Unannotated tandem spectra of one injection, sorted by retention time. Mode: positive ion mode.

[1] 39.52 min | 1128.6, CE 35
M/Z	norm. int.
819.4	607
820.4	237
916.3	58
948.4	86
966.2	999
967.3	441
981.3	144
982.4	61
997.6	57
1067.8	145
1068.7	620
1069.7	112
1108.7	176
1109.6	60

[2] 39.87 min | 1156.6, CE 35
M/Z	norm. int.
797.4	48
815.4	70
847.4	589
848.4	238
865.4	58
919.3	56
920.4	30
944.3	64
976.5	70
977.4	57
994.3	999
995.4	431
1009.4	124
1010.4	54

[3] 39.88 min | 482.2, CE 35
M/Z	norm. int.
212.9	41
230.9	74
316.2	27
316.9	182
335.0	999
336.0	74
447.0	39

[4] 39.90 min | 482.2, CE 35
M/Z	norm. int.
213.0	44
230.9	75
316.3	30
316.9	181
334.9	999
336.1	55
447.0	59

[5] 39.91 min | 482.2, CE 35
M/Z	norm. int.
213.0	32
230.9	72
316.8	213
335.0	999
336.0	61
447.0	57

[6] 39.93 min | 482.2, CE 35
M/Z	norm. int.
213.1	30
231.0	79
316.9	184
335.0	999
336.0	37
446.9	57

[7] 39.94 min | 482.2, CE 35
M/Z	norm. int.
212.9	33
230.9	70
316.3	40
317.0	148
334.9	999
335.9	61
447.0	68

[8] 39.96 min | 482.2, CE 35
M/Z	norm. int.
212.9	42
230.9	76
316.8	202
335.0	999
336.1	49
447.0	55

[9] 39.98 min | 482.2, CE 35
M/Z	norm. int.
212.9	50
230.9	77
316.3	47
317.0	169
335.0	999
336.1	68
447.0	44

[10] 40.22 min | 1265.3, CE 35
M/Z	norm. int.
810.7	999
811.6	261
1140.4	321
1177.9	286
1182.3	336
1197.4	214
1206.5	205
1214.3	286
1225.2	217
1226.4	239
1227.2	800
1231.2	416
1245.3	249
1246.0	449

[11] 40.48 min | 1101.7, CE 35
M/Z	norm. int.
339.2	49
485.2	128
486.2	116
607.3	84
632.2	45
647.3	212
648.3	52
665.3	999
666.4	215
892.4	130
1043.4	308
1044.5	72
1083.5	270
1084.5	103

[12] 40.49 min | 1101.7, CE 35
M/Z	norm. int.
339.2	63
485.3	109
486.2	89
607.3	89
647.3	242
648.3	84
665.3	999
666.3	237
745.4	49
892.4	120
1043.4	319
1044.4	63
1083.6	229
1084.7	91

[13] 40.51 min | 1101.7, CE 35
M/Z	norm. int.
339.2	54
485.3	106
486.2	113
607.3	86
647.2	203
648.3	68
665.2	999
666.3	221
891.5	54
892.4	112
1043.4	360
1044.5	68
1083.5	205
1084.5	117

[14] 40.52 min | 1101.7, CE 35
M/Z	norm. int.
339.2	65
485.3	107
486.3	83
607.2	87
647.3	237
648.3	89
665.2	999
666.3	291
891.3	70
892.4	147
1043.4	332
1044.5	86
1083.6	197
1084.7	72

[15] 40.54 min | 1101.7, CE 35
M/Z	norm. int.
485.3	114
486.2	105
607.3	87
647.3	209
648.4	69
665.2	999
666.3	315
834.3	58
892.3	142
1043.4	325
1044.4	73
1083.1	70
1083.7	177
1084.6	148

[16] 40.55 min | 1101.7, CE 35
M/Z	norm. int.
339.1	67
485.2	141
486.2	104
607.2	90
647.3	249
648.3	67
665.2	999
666.2	306
891.5	59
892.4	122
1043.4	372
1044.6	56
1083.6	268
1084.6	146

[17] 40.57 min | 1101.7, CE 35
M/Z	norm. int.
339.2	60
485.2	135
486.2	104
504.2	49
607.3	90
647.3	214
665.2	999
666.3	243
745.2	51
892.3	149
1043.5	387
1044.5	67
1083.6	297
1084.6	101

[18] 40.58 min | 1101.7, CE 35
M/Z	norm. int.
339.3	50
485.3	121
486.2	110
607.4	95
632.3	47
647.2	224
648.4	51
665.3	999
666.3	235
892.4	109
1043.4	342
1044.3	73
1083.5	296
1084.7	85

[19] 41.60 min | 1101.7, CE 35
M/Z	norm. int.
339.1	57
485.2	135
486.2	93
607.3	90
647.3	198
648.2	89
665.3	999
666.3	212
891.4	52
892.4	117
1043.4	357
1044.5	55
1083.6	217
1084.7	98

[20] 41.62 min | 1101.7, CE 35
M/Z	norm. int.
339.1	42
485.2	125
486.3	102
607.4	80
647.2	265
648.3	55
665.3	999
666.3	234
891.5	44
892.4	109
1043.4	307
1044.5	69
1083.5	243
1084.6	115

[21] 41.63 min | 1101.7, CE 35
M/Z	norm. int.
339.2	60
485.3	115
486.3	86
607.4	125
647.3	222
648.3	64
665.2	999
666.4	286
891.5	58
892.4	101
1043.4	335
1044.5	83
1083.5	243
1084.7	108

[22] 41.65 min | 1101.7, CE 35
M/Z	norm. int.
339.2	52
485.2	104
486.3	102
607.3	77
647.3	152
648.3	83
665.3	999
666.2	243
891.4	58
892.3	110
1043.4	324
1044.5	77
1083.7	223
1084.6	79

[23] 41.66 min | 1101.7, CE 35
M/Z	norm. int.
339.3	65
485.3	102
486.2	96
607.3	92
647.3	234
648.3	42
665.3	999
666.3	206
745.3	40
892.5	104
1043.5	297
1044.5	69
1083.6	244
1084.6	90

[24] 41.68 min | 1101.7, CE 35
M/Z	norm. int.
339.2	53
485.2	142
486.2	99
607.3	96
647.3	219
648.4	64
665.2	999
666.3	288
834.4	58
892.2	142
1043.3	360
1044.4	110
1083.5	248
1084.7	126

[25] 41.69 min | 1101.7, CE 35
M/Z	norm. int.
339.2	38
485.3	123
486.2	87
607.3	76
647.3	184
665.3	999
666.3	238
834.4	39
891.3	51
892.3	157
1043.4	363
1044.5	64
1083.6	221
1084.6	110

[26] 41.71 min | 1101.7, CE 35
M/Z	norm. int.
485.3	100
486.4	102
607.3	94
647.2	189
648.1	71
665.2	999
666.4	247
834.4	49
891.6	49
892.4	135
1043.3	319
1044.6	82
1083.6	209
1084.6	129

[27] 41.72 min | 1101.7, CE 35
M/Z	norm. int.
339.2	57
485.2	91
486.3	87
607.3	88
647.3	169
648.3	82
665.3	999
666.3	308
745.5	78
892.4	88
1043.5	335
1044.6	83
1083.5	252
1084.7	135

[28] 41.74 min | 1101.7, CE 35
M/Z	norm. int.
339.3	62
485.3	111
486.2	101
607.3	63
647.2	212
648.3	74
665.3	999
666.3	264
891.6	79
892.4	103
1043.5	334
1044.6	68
1083.6	202
1084.6	131

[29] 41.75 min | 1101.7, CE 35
M/Z	norm. int.
339.2	47
485.3	115
486.2	107
514.3	37
607.3	76
647.2	197
648.2	54
665.3	999
666.3	264
892.4	150
1043.5	305
1044.5	60
1083.6	193
1084.5	98

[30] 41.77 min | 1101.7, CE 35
M/Z	norm. int.
485.3	150
486.3	94
504.4	51
607.4	92
647.3	221
648.4	68
665.3	999
666.4	240
891.3	55
892.4	139
1043.4	307
1044.6	62
1083.6	298
1084.6	80

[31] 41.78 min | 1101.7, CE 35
M/Z	norm. int.
339.1	50
485.3	75
486.3	86
607.3	54
632.3	42
647.3	156
648.4	56
665.3	999
666.4	205
892.4	107
1043.4	263
1044.5	55
1083.6	201
1084.5	117

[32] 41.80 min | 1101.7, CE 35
M/Z	norm. int.
339.2	43
485.2	102
486.2	102
607.2	90
647.3	203
648.2	70
665.2	999
666.3	190
891.6	57
892.3	104
1043.4	294
1044.5	54
1083.5	179
1084.6	87

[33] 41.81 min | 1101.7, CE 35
M/Z	norm. int.
485.3	200
486.2	104
504.3	74
607.3	121
647.3	259
648.4	70
665.3	999
666.3	287
891.5	88
892.3	146
1043.4	421
1044.5	118
1083.5	358
1084.6	140

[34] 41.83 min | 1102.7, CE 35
M/Z	norm. int.
485.3	89
486.3	98
504.4	53
607.2	79
647.3	166
648.2	87
665.2	999
666.3	331
892.4	136
893.4	71
1043.5	302
1044.4	167
1083.5	210
1084.6	136

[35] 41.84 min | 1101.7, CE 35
M/Z	norm. int.
485.4	150
486.2	83
504.2	69
607.3	85
647.2	208
648.3	49
665.3	999
666.3	332
891.5	39
892.3	90
1043.4	350
1044.5	99
1083.6	227
1084.6	103

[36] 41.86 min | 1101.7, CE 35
M/Z	norm. int.
485.2	118
486.1	94
607.3	77
647.3	180
648.4	84
665.3	999
666.3	223
834.1	49
891.6	63
892.4	95
1043.4	370
1044.3	65
1083.7	225
1084.6	82

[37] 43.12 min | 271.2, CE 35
M/Z	norm. int.
153.3	110
159.2	76
168.0	165
170.1	124
179.3	83
196.9	87
205.0	75
212.2	999
239.8	98
241.3	252
242.1	305
250.2	141
253.2	260
271.3	738

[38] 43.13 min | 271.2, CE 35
M/Z	norm. int.
133.4	72
167.9	81
177.9	77
199.1	72
204.0	264
205.0	207
206.1	159
212.2	999
228.1	72
242.1	819
250.7	195
253.4	368
256.0	111
271.3	862

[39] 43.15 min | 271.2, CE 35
M/Z	norm. int.
158.2	187
175.2	174
177.3	100
187.3	262
203.8	382
205.9	364
212.3	133
215.6	97
229.8	101
230.9	115
242.0	999
242.9	255
253.2	116
271.3	403

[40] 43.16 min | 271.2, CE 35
M/Z	norm. int.
144.3	325
168.0	124
176.1	175
189.4	144
204.2	402
212.2	220
225.3	85
227.2	190
229.2	502
241.7	509
243.1	151
243.9	162
254.9	205
271.2	999

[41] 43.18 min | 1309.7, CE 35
M/Z	norm. int.
609.2	320
610.2	181
819.1	166
829.5	238
878.7	239
928.8	166
1260.8	188
1263.7	182
1271.6	999
1272.8	409
1288.9	189
1289.5	209
1290.7	226
1293.2	170

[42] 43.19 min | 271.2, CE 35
M/Z	norm. int.
104.3	95
146.3	273
161.1	143
194.9	110
197.0	94
206.3	92
230.1	181
241.0	115
242.9	97
244.4	252
250.5	241
258.1	196
262.3	329
271.1	999

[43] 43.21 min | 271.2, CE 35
M/Z	norm. int.
105.4	63
150.4	69
171.5	61
204.2	70
212.2	56
213.1	216
214.1	179
225.2	138
228.4	108
242.1	280
252.4	71
254.0	54
256.1	63
271.2	999

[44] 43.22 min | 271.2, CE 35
M/Z	norm. int.
168.9	296
171.3	369
187.0	237
206.0	319
211.2	329
230.1	177
238.9	190
241.9	790
243.0	183
248.2	287
249.6	566
250.3	489
253.2	156
271.3	999

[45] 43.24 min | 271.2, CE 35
M/Z	norm. int.
84.8	63
124.6	87
128.9	117
169.3	231
178.4	285
206.0	196
230.1	144
231.2	63
241.8	999
243.0	247
251.0	346
253.3	74
255.2	133
271.2	909

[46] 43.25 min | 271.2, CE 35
M/Z	norm. int.
95.6	88
155.6	123
166.0	230
167.2	150
168.0	97
176.1	97
180.4	157
212.3	175
229.4	372
241.3	243
242.1	999
243.6	348
253.5	188
271.3	595

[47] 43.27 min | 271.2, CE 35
M/Z	norm. int.
113.2	45
136.1	99
159.3	55
178.1	38
191.2	35
204.2	35
205.4	256
229.1	55
230.0	24
242.0	218
244.1	27
252.3	41
253.2	87
271.3	999

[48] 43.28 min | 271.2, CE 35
M/Z	norm. int.
138.2	96
179.2	60
204.0	66
206.5	133
213.4	83
214.2	70
227.4	54
230.7	52
241.9	561
244.1	43
249.8	86
253.1	112
255.1	52
271.3	999

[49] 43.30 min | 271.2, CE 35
M/Z	norm. int.
115.9	68
134.0	76
166.0	130
169.0	387
176.0	376
197.0	233
204.1	261
228.2	337
229.1	330
241.7	539
243.0	153
249.3	197
253.1	168
271.3	999

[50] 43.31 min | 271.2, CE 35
M/Z	norm. int.
155.9	79
166.0	104
168.1	102
198.2	161
204.2	342
206.2	87
228.5	243
230.0	84
240.3	108
241.9	597
243.1	305
244.2	181
253.1	217
271.3	999

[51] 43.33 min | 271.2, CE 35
M/Z	norm. int.
175.9	188
204.2	572
206.1	552
224.8	169
229.1	189
230.2	217
231.0	160
234.8	172
235.7	273
239.5	160
242.2	767
243.2	109
253.3	582
271.4	999

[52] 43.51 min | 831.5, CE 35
M/Z	norm. int.
469.3	40
533.3	548
534.3	125
539.2	999
540.2	236
605.2	28
669.4	29
761.3	67
762.4	26
813.4	34

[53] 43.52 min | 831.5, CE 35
M/Z	norm. int.
424.6	26
469.3	56
533.3	560
534.3	122
539.3	999
540.3	234
605.3	21
669.4	34
761.4	56
762.5	24
797.7	22
813.4	30

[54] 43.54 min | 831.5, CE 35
M/Z	norm. int.
321.2	24
377.2	20
469.2	35
533.3	548
534.4	134
539.3	999
540.3	239
583.3	23
605.5	25
669.4	41
761.4	70
813.5	29

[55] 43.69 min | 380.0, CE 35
M/Z	norm. int.
310.0	511
311.0	437
312.0	999
313.0	113

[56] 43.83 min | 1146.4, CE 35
M/Z	norm. int.
810.7	382
811.5	128
1085.5	999
1086.6	296
1087.6	160
1099.2	108
1100.8	162
1101.6	440
1108.2	240
1109.2	312
1110.1	160
1125.6	610
1126.7	308
1127.5	225

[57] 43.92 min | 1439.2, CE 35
M/Z	norm. int.
1015.5	266
1359.6	241
1365.2	261
1369.0	403
1382.6	250
1387.3	232
1391.0	398
1399.3	720
1400.3	937
1401.1	999
1402.1	614
1403.0	341
1405.1	335
1407.6	229

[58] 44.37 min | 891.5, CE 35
M/Z	norm. int.
505.3	295
506.4	83
565.2	999
566.2	286
567.3	767
568.3	201
583.2	65
599.5	65
707.2	84
821.3	110
822.4	70
831.4	345
832.4	168
873.4	123

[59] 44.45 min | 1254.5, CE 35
M/Z	norm. int.
448.3	35
609.3	999
610.3	234
810.7	22
875.8	27
877.0	21
1235.8	25

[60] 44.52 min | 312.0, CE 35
M/Z	norm. int.
177.2	96
204.0	232
244.1	103
245.1	138
246.1	809
247.1	397
248.1	345
267.9	103
269.0	207
269.9	522
282.0	227
283.0	378
284.0	999
285.1	110

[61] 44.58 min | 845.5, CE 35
M/Z	norm. int.
363.3	70
497.3	58
505.2	999
506.2	248
581.2	553
582.3	154
683.4	31
761.3	105
762.5	40
813.4	29

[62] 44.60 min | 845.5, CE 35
M/Z	norm. int.
363.3	55
497.3	37
505.2	999
506.2	204
581.3	487
582.3	120
683.4	28
761.3	75
762.4	24

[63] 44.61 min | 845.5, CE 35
M/Z	norm. int.
363.3	52
497.2	60
505.2	999
506.2	190
581.2	459
582.3	144
683.4	39
761.4	92
762.5	39

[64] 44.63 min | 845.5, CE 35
M/Z	norm. int.
363.2	38
497.2	55
505.2	999
506.2	197
581.3	504
582.4	144
683.4	47
761.4	82
762.3	31
813.2	25

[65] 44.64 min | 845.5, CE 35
M/Z	norm. int.
363.2	55
497.2	64
505.2	999
506.2	217
581.3	434
582.3	134
683.5	26
761.3	80
762.4	38

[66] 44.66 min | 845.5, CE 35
M/Z	norm. int.
363.2	51
497.2	56
505.2	999
506.2	215
581.2	492
582.3	100
683.4	34
761.3	100
762.3	39

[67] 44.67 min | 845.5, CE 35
M/Z	norm. int.
363.2	50
497.2	68
505.3	999
506.4	227
581.3	469
582.3	115
683.3	28
761.3	97
762.4	35

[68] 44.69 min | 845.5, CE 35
M/Z	norm. int.
363.3	58
497.3	54
505.2	999
506.2	231
581.3	458
582.4	116
683.4	32
761.4	84
762.4	28
813.4	20

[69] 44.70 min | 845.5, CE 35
M/Z	norm. int.
363.4	32
497.2	55
505.2	999
506.2	228
581.3	493
582.3	96
683.5	35
761.3	96
762.5	25

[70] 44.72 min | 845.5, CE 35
M/Z	norm. int.
363.2	46
497.3	41
505.2	999
506.3	229
553.4	20
581.2	494
582.3	117
683.4	27
761.3	78
762.4	41

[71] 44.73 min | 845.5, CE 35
M/Z	norm. int.
363.2	49
497.1	61
505.2	999
506.2	229
581.3	467
582.4	135
683.3	32
761.4	77
762.3	31

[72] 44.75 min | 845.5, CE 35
M/Z	norm. int.
363.2	43
497.2	50
505.2	999
506.2	212
581.3	441
582.4	125
683.5	34
747.4	21
761.3	87
762.4	32

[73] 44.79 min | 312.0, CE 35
M/Z	norm. int.
177.1	107
204.0	260
206.0	115
245.1	146
246.0	852
247.0	421
248.1	359
268.0	130
269.0	211
270.0	642
282.1	250
283.0	393
284.0	999
285.1	122

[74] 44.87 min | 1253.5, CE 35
M/Z	norm. int.
397.3	21
448.1	31
609.2	999
810.6	33
873.9	47
875.9	53
996.6	29
997.6	21
1234.8	60
1235.8	25

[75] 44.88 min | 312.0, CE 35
M/Z	norm. int.
177.1	130
204.0	308
206.1	129
244.1	183
245.1	146
246.1	891
247.1	458
248.1	347
268.0	142
268.9	203
269.9	633
281.9	481
283.0	361
284.0	999

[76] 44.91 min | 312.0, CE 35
M/Z	norm. int.
204.0	302
211.2	108
244.0	114
245.1	160
246.0	839
247.1	423
248.1	306
267.9	138
269.0	168
269.9	597
282.0	310
283.0	408
284.0	999
285.0	138

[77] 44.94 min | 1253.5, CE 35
M/Z	norm. int.
448.3	37
609.3	999
810.5	21
829.7	23
873.9	57
875.9	48
996.5	29
1215.4	22
1234.7	77
1235.8	37

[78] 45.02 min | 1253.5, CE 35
M/Z	norm. int.
448.3	28
609.3	999
810.7	42
829.6	34
874.0	55
875.9	45
876.8	21
996.5	35
997.5	21
1234.2	21
1234.9	48
1235.8	42

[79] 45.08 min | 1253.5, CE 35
M/Z	norm. int.
448.3	28
609.2	999
810.5	46
829.6	83
873.8	62
874.9	20
875.8	59
996.6	35
1234.9	63
1235.8	46

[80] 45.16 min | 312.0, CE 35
M/Z	norm. int.
177.0	129
204.0	346
244.0	207
245.1	143
246.1	999
247.0	375
248.0	351
267.9	200
269.0	185
270.0	544
282.0	574
283.0	391
284.0	908
285.1	113

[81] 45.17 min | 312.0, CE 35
M/Z	norm. int.
177.0	128
202.0	122
204.0	386
244.1	300
245.3	195
246.1	999
247.0	414
248.0	308
268.0	300
269.0	177
270.0	462
282.0	878
283.1	375
284.0	828

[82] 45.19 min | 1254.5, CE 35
M/Z	norm. int.
448.3	26
609.2	999
610.2	171
875.9	26
1236.0	27

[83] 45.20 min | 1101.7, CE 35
M/Z	norm. int.
485.3	153
486.3	92
536.2	48
607.3	110
647.3	182
648.3	59
665.2	999
666.3	232
834.4	49
892.4	164
1043.4	263
1044.4	77
1083.5	289
1084.6	96

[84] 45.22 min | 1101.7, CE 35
M/Z	norm. int.
485.2	115
486.2	111
607.2	82
647.3	207
648.4	83
665.3	999
666.3	444
891.8	120
892.4	138
1043.4	436
1044.5	207
1082.6	85
1083.6	268
1084.6	182

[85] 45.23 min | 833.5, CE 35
M/Z	norm. int.
453.2	42
523.2	999
524.3	218
539.4	22
551.3	503
552.3	106
671.4	42
721.4	37
735.3	40
763.3	37
764.4	21

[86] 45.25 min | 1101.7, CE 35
M/Z	norm. int.
485.2	101
486.3	94
607.3	104
647.2	169
648.4	62
665.2	999
666.2	307
834.1	60
891.4	72
892.3	101
1043.4	305
1044.5	103
1083.7	192
1084.5	89

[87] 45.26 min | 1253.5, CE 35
M/Z	norm. int.
448.2	28
609.2	999
810.6	41
829.6	29
873.4	21
874.0	31
875.9	52
996.7	29
1234.9	65
1235.8	35

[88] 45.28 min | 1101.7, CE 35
M/Z	norm. int.
339.1	57
485.3	92
486.4	82
607.3	104
647.3	199
648.3	57
665.3	999
666.3	238
891.5	60
892.4	133
1043.4	349
1083.0	57
1083.7	232
1084.7	120

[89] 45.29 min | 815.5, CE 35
M/Z	norm. int.
439.8	40
505.3	999
506.3	220
521.3	105
522.4	24
523.2	234
524.3	38
533.2	139
534.3	54
551.2	471
552.3	139
653.4	34

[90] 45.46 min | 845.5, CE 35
M/Z	norm. int.
303.1	29
335.2	21
391.2	21
469.2	100
521.2	54
533.2	566
534.2	131
553.2	999
554.3	224
683.4	33
747.4	25
748.4	21
761.3	92
762.4	43

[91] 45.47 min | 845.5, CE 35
M/Z	norm. int.
303.2	21
335.3	32
391.3	26
469.3	101
470.3	21
533.3	621
534.4	144
553.3	999
554.2	203
555.4	21
683.4	27
747.4	30
761.4	117
762.5	40

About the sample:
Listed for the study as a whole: Arabidopsis thaliana, blank sample
Instrument: LTQ-FT (Thermo Fisher Scientific)
Sample: ecotype: Col-0; tissue: leaf; organism: Arabidopsis thaliana
Dataset: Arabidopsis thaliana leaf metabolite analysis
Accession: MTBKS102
